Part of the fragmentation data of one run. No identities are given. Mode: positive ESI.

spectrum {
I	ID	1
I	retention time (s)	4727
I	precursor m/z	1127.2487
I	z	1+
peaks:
352.3729/0.09
356.9866/0.07
435.4197/0.04
438.4000/0.04
487.3708/0.04
653.7886/0.04
778.4524/0.04
802.9603/0.12
805.6827/0.06
843.0138/0.16
863.9144/0.07
913.1515/0.06
926.0720/0.06
940.8911/0.11
956.0693/0.10
967.4950/0.07
971.0021/0.04
973.1945/0.05
979.1571/0.07
997.1738/0.09
999.4773/0.06
1006.9882/0.06
1009.2432/0.08
1012.9266/0.07
1026.4249/0.09
1040.5356/0.12
1064.5261/0.05
1067.4493/0.17
1068.5588/0.04
1081.3252/0.06
1084.4023/0.09
1085.2579/0.07
1087.8291/0.07
1091.2411/0.09
1109.3588/1.00
1110.3590/0.29
}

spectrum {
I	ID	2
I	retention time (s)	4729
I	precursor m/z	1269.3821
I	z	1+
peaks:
496.7325/0.24
570.6168/0.14
667.7617/0.14
687.6825/0.30
694.5844/0.20
716.0255/0.20
732.9178/0.18
764.5334/0.17
791.8989/0.18
805.1174/0.27
849.2650/0.41
873.2196/0.18
920.8982/0.14
930.7583/0.14
936.5089/0.16
949.0079/0.15
958.9255/0.16
970.4684/0.14
972.0527/0.18
1037.3510/0.26
1094.0099/0.30
1109.5109/0.17
1135.2690/0.14
1163.0999/0.26
1167.3472/0.30
1188.7406/0.16
1194.4620/0.24
1209.2035/0.34
1210.0522/0.25
1213.4496/0.16
1220.4696/0.22
1234.5833/0.44
1235.4799/0.17
1251.3320/0.78
1252.4645/1.00
1253.2483/0.18
}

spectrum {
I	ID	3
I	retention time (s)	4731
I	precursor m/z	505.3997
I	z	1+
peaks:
137.1320/0.03
209.1631/0.03
223.2231/0.05
251.1977/0.04
281.1663/0.14
282.2289/0.06
283.1631/0.15
295.3542/0.03
297.3090/0.03
309.2438/0.03
343.1207/0.05
349.3480/0.04
351.3948/0.04
355.3134/0.04
375.4040/0.04
387.1799/0.04
411.4051/0.04
415.3181/0.06
417.3571/0.09
419.1471/0.03
420.2745/0.08
431.4125/0.04
443.4985/0.06
445.3829/0.15
447.5158/0.18
449.4223/0.04
459.4175/0.04
461.4486/0.04
462.3679/0.04
469.4309/0.14
470.3715/0.09
475.3739/0.03
487.5134/1.00
488.3376/0.27
489.1130/0.08
497.2633/0.17
}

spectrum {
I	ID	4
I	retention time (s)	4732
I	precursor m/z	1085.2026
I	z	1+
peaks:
427.3902/0.05
435.3309/0.08
487.4609/0.10
577.7589/0.10
605.4890/0.08
607.3853/0.09
671.4548/0.08
673.7816/0.05
765.1410/0.10
797.5499/0.10
831.9896/0.14
832.7684/0.09
834.0521/0.08
853.0553/0.06
868.0558/0.08
913.1140/0.06
915.1932/0.08
936.7183/0.07
951.1520/0.07
969.2374/0.10
979.2926/0.10
997.0316/0.14
998.2035/0.09
1000.9536/0.07
1011.2382/0.11
1023.2625/0.10
1024.3192/0.16
1025.2594/0.30
1026.2827/0.06
1032.1121/0.07
1038.8481/0.06
1042.9073/0.07
1049.2167/0.24
1050.1963/0.07
1067.2291/1.00
1068.3287/0.92
}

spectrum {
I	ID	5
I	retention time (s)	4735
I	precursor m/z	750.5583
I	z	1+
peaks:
184.1689/0.05
185.1859/0.07
359.3087/0.11
361.3653/0.18
364.2999/0.64
365.4392/0.07
387.2733/0.29
390.2819/0.55
392.3595/0.39
420.3912/0.05
494.5512/0.10
507.9236/0.06
544.5908/0.11
579.3993/0.05
609.6815/0.33
626.7775/0.25
648.7921/0.06
652.7019/0.06
662.7070/0.06
663.6504/0.13
665.6747/0.06
676.6987/0.14
690.5565/0.22
691.6299/0.12
692.6892/0.13
694.1378/0.06
700.1348/0.07
705.7703/0.05
706.7133/0.15
707.6110/0.21
714.4827/0.13
715.6139/0.18
731.9382/0.11
732.8087/1.00
733.7146/0.39
741.1823/0.10
}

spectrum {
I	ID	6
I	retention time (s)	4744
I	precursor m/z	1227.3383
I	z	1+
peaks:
368.3774/0.05
410.1602/0.04
571.4884/0.03
632.7911/0.04
634.0028/0.05
641.5630/0.05
666.7679/0.11
670.1682/0.05
800.8295/0.06
808.5345/0.03
832.5354/0.05
870.9751/0.03
885.7665/0.03
894.9901/0.05
900.8274/0.05
958.8955/0.03
967.3732/0.05
981.2072/0.04
989.0214/0.05
992.1874/0.04
1006.9403/0.03
1018.3177/0.13
1022.3866/0.04
1045.2371/0.05
1070.1150/0.05
1081.0590/0.03
1106.9691/0.11
1111.1146/0.04
1123.8575/0.08
1130.2062/0.04
1139.8999/0.04
1167.3521/0.09
1169.2394/0.06
1181.3020/0.04
1210.3423/1.00
1210.9825/0.04
}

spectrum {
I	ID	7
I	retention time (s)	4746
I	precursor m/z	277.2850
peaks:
132.1048/0.32
146.1378/1.00
203.1187/0.05
219.1691/0.03
221.1761/0.03
231.2293/0.03
235.2135/0.04
259.1858/0.11
260.1746/0.03
277.2822/0.03
}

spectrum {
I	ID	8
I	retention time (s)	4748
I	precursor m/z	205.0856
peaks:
97.0397/0.08
114.9919/0.07
123.0585/0.16
133.1223/0.04
135.1269/0.14
143.1323/0.03
146.0785/0.08
149.1467/1.00
159.1195/0.33
159.8735/0.04
162.1834/0.13
163.1343/0.40
163.9826/0.09
177.1344/0.33
187.0687/0.68
188.0813/0.13
}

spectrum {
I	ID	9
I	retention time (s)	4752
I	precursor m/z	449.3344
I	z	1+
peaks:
85.1031/0.10
99.1366/0.09
141.0826/0.35
142.1045/0.44
143.0187/0.06
149.0422/0.04
149.9245/0.05
223.2075/0.03
237.2668/0.04
247.2202/0.04
289.1711/0.20
290.1734/0.73
291.1648/0.63
307.0398/0.11
308.2512/0.14
309.3014/0.36
331.2639/0.04
343.2067/0.03
361.3357/0.04
364.3740/0.05
365.6502/0.06
371.3576/0.05
373.2000/0.04
375.3993/0.09
387.4659/0.05
389.3444/0.34
391.3229/0.16
405.4924/0.05
408.2614/0.05
413.4115/0.10
414.3702/0.04
417.4574/0.04
421.4047/0.04
431.4041/1.00
432.3849/0.18
433.1992/0.25
}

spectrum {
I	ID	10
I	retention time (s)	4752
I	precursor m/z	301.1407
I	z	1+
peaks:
106.0181/0.02
121.1009/0.03
133.0136/0.02
136.9276/0.02
137.9997/0.02
170.0521/0.02
240.2316/0.18
277.8243/0.06
283.1653/0.02
291.8429/0.02
301.1406/1.00
}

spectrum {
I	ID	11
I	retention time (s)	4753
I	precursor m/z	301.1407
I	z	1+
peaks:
114.0289/0.02
121.1538/0.05
171.1453/0.03
181.0092/0.04
195.1406/0.04
227.2213/0.07
239.0396/0.02
241.2968/0.07
243.2960/0.05
245.2498/0.11
254.1807/0.03
255.2786/0.05
257.1592/0.06
258.1092/0.03
259.2488/0.04
266.3060/0.03
283.2808/1.00
284.0908/0.26
284.7263/0.03
}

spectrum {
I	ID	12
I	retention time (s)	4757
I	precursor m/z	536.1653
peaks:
149.0447/0.41
167.0553/0.13
221.0840/0.10
223.0632/0.09
225.0426/0.02
239.0943/0.06
281.0509/0.58
297.0824/0.03
299.0615/1.00
320.9190/0.03
326.9656/0.03
341.0177/0.07
344.9760/0.13
359.0283/0.16
415.0361/0.58
417.8571/0.07
451.8624/0.02
476.8696/0.17
503.1064/0.10
}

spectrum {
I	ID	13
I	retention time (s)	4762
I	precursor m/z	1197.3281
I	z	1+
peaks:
376.2612/0.16
392.2791/0.11
435.2954/0.28
541.3057/0.21
546.3865/0.10
571.6238/0.17
638.3757/0.06
679.8762/0.12
694.4975/0.21
723.3842/0.11
841.8348/0.29
844.0522/0.24
848.8829/0.10
851.2708/0.15
856.7192/0.18
913.1594/0.12
953.3938/0.29
1009.3071/0.12
1040.1516/0.12
1063.3502/0.14
1079.4475/0.13
1080.5015/0.12
1094.2529/0.25
1096.1760/0.21
1109.1367/0.10
1135.2434/0.15
1137.1406/1.00
1138.0487/0.32
1140.1647/0.25
1153.1558/0.58
1156.7767/0.13
1162.4714/0.16
1163.3013/0.46
1170.1265/0.10
1179.5103/0.84
1180.2290/0.72
}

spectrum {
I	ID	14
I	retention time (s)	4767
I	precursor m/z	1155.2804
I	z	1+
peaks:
390.3486/0.09
456.5272/0.16
485.3499/0.19
607.7748/0.10
648.6714/0.11
739.9233/0.09
825.8293/0.16
834.2163/0.18
879.8805/0.16
903.0808/0.07
913.9911/0.10
926.8938/0.08
927.6300/0.10
952.2607/0.14
965.0573/0.12
985.5526/0.12
1011.2334/0.18
1023.9136/0.13
1045.1011/0.08
1058.2422/0.18
1067.1669/0.12
1070.4877/0.10
1077.1624/0.13
1093.5474/0.16
1095.1993/0.51
1108.1509/0.12
1110.2490/0.18
1111.4138/0.18
1118.0264/0.23
1119.2039/0.22
1120.3547/0.13
1121.9207/0.14
1124.3859/0.08
1137.2732/1.00
1138.0225/0.35
1139.3273/0.11
}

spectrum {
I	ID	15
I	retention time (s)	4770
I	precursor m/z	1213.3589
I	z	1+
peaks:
391.0878/0.07
439.2890/0.15
544.3326/0.18
610.7203/0.13
624.7886/0.06
646.4438/0.27
719.6301/0.27
771.9669/0.11
781.0431/0.34
784.8992/0.10
851.9159/0.05
862.8192/0.09
879.8734/0.07
895.1495/0.07
926.2483/0.13
936.0969/0.12
981.2324/0.29
1009.8468/0.19
1022.1936/0.37
1055.7329/0.11
1078.2517/0.13
1103.4801/0.14
1121.4946/0.34
1138.1022/0.15
1139.3813/0.06
1151.0972/0.14
1153.6830/0.44
1163.1935/0.25
1165.3059/0.11
1178.5432/0.40
1181.4150/0.19
1184.8275/0.24
1193.5907/0.16
1195.3616/1.00
1196.2339/0.62
1197.1458/0.09
}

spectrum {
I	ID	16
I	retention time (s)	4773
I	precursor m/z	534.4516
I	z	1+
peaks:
285.2199/0.05
310.2103/0.06
325.3749/0.06
345.4260/0.05
350.4125/0.05
351.2590/0.07
385.4632/0.06
446.5301/0.08
447.4285/0.05
449.3989/0.08
461.4171/0.06
474.3214/0.23
475.3968/0.13
476.4234/0.14
477.3015/0.06
488.5815/0.05
489.5677/0.05
491.1610/0.04
492.5440/0.06
498.4273/0.08
499.4849/0.14
506.7641/0.04
516.5358/1.00
517.4129/0.58
525.7820/0.05
}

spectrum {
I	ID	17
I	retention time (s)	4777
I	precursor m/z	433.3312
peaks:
99.1105/0.06
127.0677/0.15
137.0449/0.02
141.0702/0.19
149.0724/0.06
208.8929/0.11
210.9083/0.09
231.2061/0.02
233.0785/0.02
275.1417/0.27
289.0816/0.36
293.2406/0.11
307.2332/0.14
318.9454/0.16
320.9041/1.00
321.9116/0.11
322.9055/0.70
323.9576/0.03
343.2118/0.02
345.1190/0.03
348.0769/0.02
373.1880/0.05
375.2721/0.05
397.3128/0.03
415.3822/0.26
416.3323/0.20
}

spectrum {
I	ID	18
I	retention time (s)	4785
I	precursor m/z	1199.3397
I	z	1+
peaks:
478.3606/0.15
552.4541/0.15
605.4399/0.15
621.4604/0.19
631.6382/0.18
638.8456/0.28
647.7117/0.13
712.5295/0.23
750.7972/0.19
790.0103/0.20
807.6671/0.26
828.8214/0.24
865.5789/0.13
911.1337/0.29
921.8197/0.51
927.1698/0.12
937.4225/0.29
957.0504/0.13
1026.1508/0.50
1027.3298/0.22
1053.2083/0.15
1054.2513/0.19
1068.3174/0.66
1083.3696/0.17
1095.1058/0.25
1098.4894/0.29
1125.2533/0.20
1139.6997/1.00
1141.0088/0.15
1156.3270/0.31
1157.8057/0.20
1160.9719/0.25
1165.9235/0.46
1169.2808/0.24
1181.3862/0.62
1190.5811/0.85
}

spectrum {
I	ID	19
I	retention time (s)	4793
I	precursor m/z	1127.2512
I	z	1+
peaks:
310.9480/0.07
319.3694/0.09
588.8246/0.10
649.6324/0.08
723.6830/0.18
731.5742/0.11
746.7397/0.07
770.9821/0.10
779.7500/0.10
841.0065/0.10
847.0911/0.09
865.8217/0.11
870.0275/0.22
899.4843/0.15
903.4948/0.12
929.3566/0.13
935.8114/0.10
941.9083/0.17
951.2397/0.09
971.6705/0.13
1008.7943/0.16
1021.5736/0.14
1047.9481/0.08
1051.4543/0.13
1054.8855/0.07
1067.2301/0.18
1068.1277/0.14
1069.0790/0.10
1079.4933/0.10
1080.1895/0.11
1081.4407/0.26
1085.0889/0.06
1091.3356/0.36
1109.2253/1.00
1110.2170/0.24
1111.1924/0.08
}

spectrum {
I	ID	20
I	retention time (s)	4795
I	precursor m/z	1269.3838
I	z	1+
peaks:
526.7561/0.06
541.5333/0.04
542.4296/0.02
551.4437/0.02
636.5469/0.03
680.9310/0.04
692.8352/0.03
694.8492/0.03
708.7292/0.04
797.9564/0.05
837.6577/0.03
841.9297/0.03
845.9498/0.03
886.0433/0.03
971.9841/0.04
979.7854/0.02
993.7543/0.04
1049.1965/0.03
1057.7150/0.02
1066.3896/0.03
1081.3685/0.04
1111.5059/0.06
1144.3060/0.03
1154.3220/0.04
1200.6565/0.05
1209.8707/0.06
1212.3512/0.03
1236.2046/0.08
1251.1785/0.04
1252.5409/1.00
}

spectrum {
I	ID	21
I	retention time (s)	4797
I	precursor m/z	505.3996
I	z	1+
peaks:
179.2229/0.03
209.0625/0.04
221.2155/0.04
223.1885/0.03
281.2080/0.06
282.0719/0.02
283.1170/0.08
321.2589/0.03
343.2084/0.04
345.3470/0.03
361.4382/0.03
387.3923/0.04
389.4105/0.03
403.4448/0.05
404.3846/0.03
407.7148/0.04
411.4407/0.05
413.3240/0.03
416.2463/0.02
417.2634/0.24
420.3261/0.03
428.3444/0.07
431.3437/0.06
435.5091/0.07
441.3091/0.02
445.4823/0.13
446.4413/0.04
447.3749/0.09
461.3895/0.03
463.4824/0.04
469.7311/0.04
477.4984/0.05
487.5843/1.00
488.4432/0.19
489.1966/0.12
497.0966/0.13
}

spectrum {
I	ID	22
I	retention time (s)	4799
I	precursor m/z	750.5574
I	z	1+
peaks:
184.1474/0.04
185.1275/0.09
347.2559/0.03
351.2382/0.04
364.3160/0.56
366.3808/0.08
387.3909/0.24
390.3870/0.53
392.4573/0.22
475.5362/0.05
520.6362/0.05
530.1667/0.06
535.5630/0.05
546.6321/0.06
564.4980/0.05
574.6078/0.04
609.6088/0.13
618.9572/0.09
620.7670/0.04
626.6853/0.22
652.7825/0.05
663.4182/0.09
672.6482/0.04
674.8336/0.11
689.5281/0.03
690.6671/0.24
691.5967/0.07
692.7170/0.15
707.7904/0.05
714.3314/0.10
715.3510/0.09
716.9667/0.03
720.5701/0.05
732.7430/1.00
733.8563/0.19
742.2906/0.04
}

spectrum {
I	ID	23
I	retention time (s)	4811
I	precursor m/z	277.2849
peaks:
132.0675/0.37
146.1110/1.00
146.8963/0.03
203.1574/0.04
221.1934/0.04
235.2338/0.03
241.2990/0.02
259.1759/0.14
260.2316/0.03
}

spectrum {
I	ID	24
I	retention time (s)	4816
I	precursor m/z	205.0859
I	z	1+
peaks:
95.0362/0.07
119.1190/0.04
121.0887/0.10
133.0183/0.08
147.1689/0.08
149.1198/0.96
159.0775/0.19
163.1243/0.26
164.1215/0.54
177.1291/0.64
187.1837/1.00
188.0608/0.15
}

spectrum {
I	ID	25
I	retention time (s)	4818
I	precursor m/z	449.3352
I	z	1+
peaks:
85.1067/0.07
95.1281/0.04
100.1369/0.03
141.1697/0.33
142.1207/0.32
143.1675/0.08
163.1377/0.04
213.0853/0.04
221.2031/0.04
249.2111/0.04
275.2747/0.03
277.1453/0.03
289.0293/0.25
290.1808/0.48
291.2337/0.66
293.2246/0.06
307.2357/0.06
308.2926/0.22
309.3122/0.18
333.2904/0.03
361.3255/0.05
371.8574/0.04
375.4437/0.03
377.3443/0.03
379.4069/0.07
389.2870/0.26
391.3404/0.15
404.3602/0.04
405.2898/0.04
407.5020/0.06
413.2711/0.05
414.4729/0.05
418.9859/0.05
431.4859/1.00
432.3492/0.22
433.2260/0.16
}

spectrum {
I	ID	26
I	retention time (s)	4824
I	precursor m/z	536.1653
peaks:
149.0447/0.39
167.0553/0.13
221.0838/0.10
223.0631/0.10
225.0425/0.02
239.0945/0.06
281.0508/0.57
297.0820/0.03
299.0614/1.00
320.9191/0.02
326.9645/0.03
341.0173/0.07
344.9758/0.12
359.0282/0.15
415.0359/0.54
417.8564/0.06
451.8620/0.02
476.8695/0.16
503.1069/0.09
}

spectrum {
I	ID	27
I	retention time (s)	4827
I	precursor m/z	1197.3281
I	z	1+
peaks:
524.5177/0.27
534.8633/0.15
543.7815/0.14
737.4731/0.07
810.9648/0.08
816.0701/0.12
829.9077/0.08
861.0243/0.23
863.8590/0.06
895.0323/0.18
911.0253/0.10
919.9171/0.14
930.2421/0.09
941.1903/0.08
948.7355/0.13
958.3646/0.18
995.5245/0.16
1017.7996/0.19
1022.0297/0.06
1067.0677/0.07
1068.4752/0.25
1081.5304/0.06
1094.2036/0.12
1108.2987/0.26
1109.3883/0.18
1121.7072/0.21
1123.2848/0.45
1135.3257/0.11
1137.3511/0.47
1140.2302/0.45
1155.2247/0.12
1162.7509/0.07
1172.6346/0.15
1179.3213/1.00
1180.8116/0.14
1189.3175/0.56
}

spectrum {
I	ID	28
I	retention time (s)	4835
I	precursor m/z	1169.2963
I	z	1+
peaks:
265.1044/0.06
283.3313/0.08
480.2832/0.09
494.4572/0.06
497.4677/0.13
571.4402/0.22
577.8295/0.07
609.6134/0.07
709.6171/0.10
752.9669/0.09
821.2714/0.13
821.9380/0.08
833.8027/0.08
902.8156/0.08
933.6218/0.13
962.1658/0.07
975.1467/0.08
981.5541/0.11
988.1658/0.09
994.9133/0.06
1021.3593/0.07
1025.3179/0.13
1030.0769/0.06
1081.9182/0.18
1095.5056/0.19
1108.1675/0.12
1109.2065/0.29
1113.3314/0.06
1115.6462/0.07
1123.3024/0.12
1125.9176/0.14
1133.8169/0.09
1144.3380/0.12
1151.4124/1.00
1152.3217/0.17
1153.1627/0.05
}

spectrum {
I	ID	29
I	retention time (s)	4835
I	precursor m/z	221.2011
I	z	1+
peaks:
117.9206/0.01
137.0595/0.01
151.1228/0.01
160.9263/0.02
165.0545/0.01
179.1063/0.01
192.1615/0.01
193.1213/0.01
221.2007/1.00
}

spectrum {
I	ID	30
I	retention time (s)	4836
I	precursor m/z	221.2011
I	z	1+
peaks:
137.8423/0.04
159.1043/0.05
162.1837/0.09
165.1696/0.17
175.1926/0.07
177.1244/0.08
179.1563/0.08
191.2281/0.03
193.2048/0.24
203.1559/1.00
204.0775/0.19
}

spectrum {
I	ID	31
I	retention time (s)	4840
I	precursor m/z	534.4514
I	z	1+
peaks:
347.2215/0.13
385.2423/0.08
404.4328/0.06
415.8691/0.06
417.2549/0.06
433.6591/0.06
443.1294/0.07
449.3440/0.08
450.3391/0.06
460.3965/0.06
471.3563/0.07
474.3508/0.44
475.2611/0.17
476.3012/0.26
479.2887/0.09
491.3578/0.06
493.2090/0.07
498.4544/0.13
499.4710/0.16
503.1896/0.07
515.7790/0.08
516.5551/1.00
517.5391/0.45
526.1211/0.12
}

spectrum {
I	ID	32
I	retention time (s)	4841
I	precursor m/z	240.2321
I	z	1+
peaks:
100.0690/0.28
141.0862/0.12
164.1256/0.17
168.2068/0.02
169.1794/0.05
180.2263/0.15
181.1712/1.00
198.1541/0.04
222.2634/0.11
223.2735/0.12
}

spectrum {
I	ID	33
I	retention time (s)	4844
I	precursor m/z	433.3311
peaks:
98.9841/1.00
208.9527/0.21
210.9495/0.30
212.9467/0.03
320.9194/0.05
322.9150/0.04
}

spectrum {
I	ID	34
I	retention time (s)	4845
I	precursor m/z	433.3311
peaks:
85.0400/0.07
99.1086/0.02
127.1414/0.16
141.0410/0.17
149.0472/0.03
208.8994/0.09
210.9670/0.13
274.3192/0.04
275.2173/0.26
289.0507/0.39
293.1880/0.11
307.2286/0.08
318.9525/0.19
320.0976/0.04
320.9353/1.00
321.9473/0.07
322.9216/0.81
323.9815/0.04
345.1667/0.07
373.4374/0.03
375.1944/0.04
387.2858/0.02
389.4231/0.02
405.2704/0.03
415.3641/0.32
416.3531/0.16
}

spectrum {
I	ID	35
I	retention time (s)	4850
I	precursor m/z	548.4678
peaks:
106.8727/0.51
106.8880/0.51
109.1016/0.73
114.9894/0.47
118.9133/0.43
123.1171/0.54
133.0858/1.00
167.1085/0.42
209.1997/0.50
231.9501/0.44
238.9541/0.53
431.7978/0.47
458.5599/0.44
470.5085/0.47
476.4131/0.45
489.2410/0.59
504.5172/0.46
519.6157/0.47
}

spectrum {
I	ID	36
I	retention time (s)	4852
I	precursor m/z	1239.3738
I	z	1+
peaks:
328.2154/0.05
456.4289/0.01
534.7957/0.08
553.9357/0.01
705.7454/0.05
811.7917/0.02
823.1740/0.03
860.2100/0.02
864.7872/0.06
923.0906/0.03
929.0480/0.02
940.2428/0.05
944.1871/0.03
951.2039/0.04
958.2500/0.03
963.2976/0.04
995.1964/0.06
1069.4390/0.03
1077.3824/0.06
1107.1716/0.02
1122.2756/0.05
1151.3271/0.02
1154.8429/0.04
1164.9657/0.02
1178.1809/0.03
1179.8730/0.22
1192.4661/0.03
1193.3353/0.07
1195.7401/0.07
1204.8468/0.03
1209.5332/0.02
1210.4109/0.01
1212.6755/0.04
1221.4071/0.30
1222.4996/0.18
1239.3683/1.00
}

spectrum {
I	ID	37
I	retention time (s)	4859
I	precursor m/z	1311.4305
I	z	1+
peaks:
484.4485/0.02
520.0850/0.02
708.7268/0.05
714.7755/0.06
730.0398/0.04
735.8221/0.02
782.7781/0.03
845.8435/0.03
876.9272/0.03
901.5333/0.03
950.9436/0.03
976.9622/0.03
978.0823/0.06
988.0946/0.02
993.2062/0.04
1020.2948/0.06
1097.3578/0.05
1139.0912/0.05
1157.5989/0.04
1185.3473/0.02
1201.0189/0.04
1251.4115/0.05
1252.5457/0.06
1253.3186/0.03
1254.3772/0.05
1266.5071/0.02
1269.5710/0.02
1282.4142/0.06
1294.0431/0.19
1295.6382/1.00
}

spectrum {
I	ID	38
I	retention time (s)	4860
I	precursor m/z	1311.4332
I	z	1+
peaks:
613.7657/0.03
669.9093/0.04
679.5816/0.06
723.4518/0.07
822.9425/0.06
829.9049/0.08
849.7841/0.03
866.0868/0.03
963.6249/0.03
1012.3971/0.03
1018.3591/0.05
1035.1985/0.04
1039.0720/0.03
1050.0195/0.08
1058.3757/0.04
1063.7913/0.04
1094.3824/0.08
1110.4005/0.03
1125.3701/0.05
1140.2502/0.04
1148.2644/0.03
1155.2217/0.07
1192.5352/0.03
1208.1144/0.06
1226.8303/0.08
1236.9432/0.03
1250.6671/0.09
1251.3730/0.11
1252.3912/0.06
1253.7064/0.05
1258.6453/0.07
1268.6301/0.04
1282.3879/0.04
1293.5369/0.31
1294.5367/1.00
1295.3063/0.08
}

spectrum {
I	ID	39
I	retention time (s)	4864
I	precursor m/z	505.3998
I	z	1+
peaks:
151.0575/0.02
209.1912/0.02
211.0659/0.02
223.2545/0.03
235.2483/0.02
253.1974/0.05
281.1328/0.05
283.1404/0.07
305.1695/0.04
329.3829/0.03
337.2479/0.05
359.2479/0.02
363.3730/0.03
377.3726/0.04
379.3043/0.03
387.4283/0.04
403.3853/0.05
415.8025/0.03
417.2724/0.16
420.7548/0.04
423.4201/0.03
429.4570/0.08
431.5199/0.05
445.3618/0.11
447.3777/0.10
460.5652/0.02
461.4066/0.02
463.4556/0.03
469.5197/0.10
475.1381/0.03
483.5737/0.02
487.5242/1.00
488.3839/0.16
489.2448/0.03
496.7071/0.13
497.5043/0.07
}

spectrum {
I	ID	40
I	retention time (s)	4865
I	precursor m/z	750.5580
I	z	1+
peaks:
184.1196/0.14
197.1902/0.06
351.3096/0.08
359.3848/0.17
364.4295/0.63
365.3844/0.06
386.7117/0.19
387.4120/0.25
390.3911/0.56
392.3848/0.19
393.0051/0.06
466.3983/0.07
476.4754/0.05
497.4234/0.06
504.7366/0.06
518.3990/0.07
566.8707/0.10
602.6228/0.08
609.7242/0.06
626.8005/0.35
632.7028/0.13
652.8656/0.07
660.6443/0.05
663.6674/0.10
665.9677/0.07
673.4381/0.07
675.7942/0.07
676.7072/0.10
687.7701/0.07
690.7549/0.23
692.9047/0.10
707.8567/0.07
714.7660/0.15
732.6499/1.00
733.6592/0.34
734.5083/0.09
}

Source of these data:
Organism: Homo sapiens
Acquired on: LTQ Orbitrap Velos
Preparation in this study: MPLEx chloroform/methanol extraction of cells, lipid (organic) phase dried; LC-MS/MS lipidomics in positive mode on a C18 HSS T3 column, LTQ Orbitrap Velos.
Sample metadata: method: lipidomics LC-MS/MS, HSST3 column, positive mode; time: 48 h; treatment: icMERS-CoV infection; material: primary lung fibroblasts
Project: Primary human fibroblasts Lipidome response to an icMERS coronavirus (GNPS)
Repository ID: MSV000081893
